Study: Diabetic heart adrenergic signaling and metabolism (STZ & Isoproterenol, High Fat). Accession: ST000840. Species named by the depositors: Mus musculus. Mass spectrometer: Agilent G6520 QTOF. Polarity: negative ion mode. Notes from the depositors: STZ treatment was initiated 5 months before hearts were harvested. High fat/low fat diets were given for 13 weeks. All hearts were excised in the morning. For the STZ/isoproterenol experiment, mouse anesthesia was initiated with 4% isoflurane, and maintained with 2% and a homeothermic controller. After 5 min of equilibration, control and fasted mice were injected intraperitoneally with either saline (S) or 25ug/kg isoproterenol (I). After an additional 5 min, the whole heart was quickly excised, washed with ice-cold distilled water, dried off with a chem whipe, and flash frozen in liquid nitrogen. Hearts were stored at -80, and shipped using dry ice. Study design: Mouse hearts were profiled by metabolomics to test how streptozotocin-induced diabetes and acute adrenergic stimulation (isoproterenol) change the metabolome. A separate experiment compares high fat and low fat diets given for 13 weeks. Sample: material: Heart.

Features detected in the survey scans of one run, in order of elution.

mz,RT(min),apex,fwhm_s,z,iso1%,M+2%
1023.981,2.26,9.3e2,13,-,-,-
661.352,2.26,8.9e2,8,-,-,-
750.590,2.26,8.1e2,8,-,-,-
717.597,2.26,7.1e2,6,-,-,-
711.593,2.26,7.1e2,6,-,-,-
730.636,2.26,6.7e2,7,-,-,-
795.666,2.26,6.4e2,10,-,-,-
401.159,2.26,6.2e2,8,-,-,-
718.603,2.26,5.9e2,10,-,-,-
745.924,2.28,1.1e3,15,-,-,-
859.924,2.28,1.1e3,6,-,-,-
369.136,2.28,1.0e3,22,-,-,-
716.612,2.28,1.0e3,16,-,-,-
693.307,2.28,8.8e2,10,-,-,-
744.634,2.28,7.9e2,10,-,-,-
863.936,2.28,7.6e2,11,-,-,-
615.896,2.29,9.6e2,17,-,-,-
439.289,2.29,9.3e2,12,-,-,-
631.987,2.29,9.3e2,13,-,-,-
799.392,2.29,8.3e2,14,-,-,-
697.638,2.29,8.1e2,9,-,-,-
473.210,2.29,7.8e2,16,-,-,-
749.587,2.31,1.1e3,11,-,-,-
114.934,2.31,1.0e3,15,-,-,-
631.505,2.31,1.0e3,7,-,-,-
385.144,2.31,9.7e2,7,-,-,-
992.954,2.31,8.5e2,14,-,-,-
713.414,2.31,7.6e2,9,-,-,-
115.920,2.32,1.3e3,8,-,-,-
1019.961,2.32,1.1e3,13,-,-,-
824.979,2.32,9.9e2,11,-,-,-
1161.993,2.32,8.2e2,19,-,-,-
383.148,2.32,8.0e2,5,-,-,-
1135.997,2.32,7.5e2,13,-,-,-
503.100,2.34,1.3e3,6,-,-,-
427.178,2.34,1.2e3,18,-,-,-
993.954,2.34,1.2e3,16,-,-,-
677.321,2.34,9.6e2,12,-,-,-
605.279,2.34,7.8e2,6,-,-,-
811.385,2.34,7.7e2,11,-,-,-
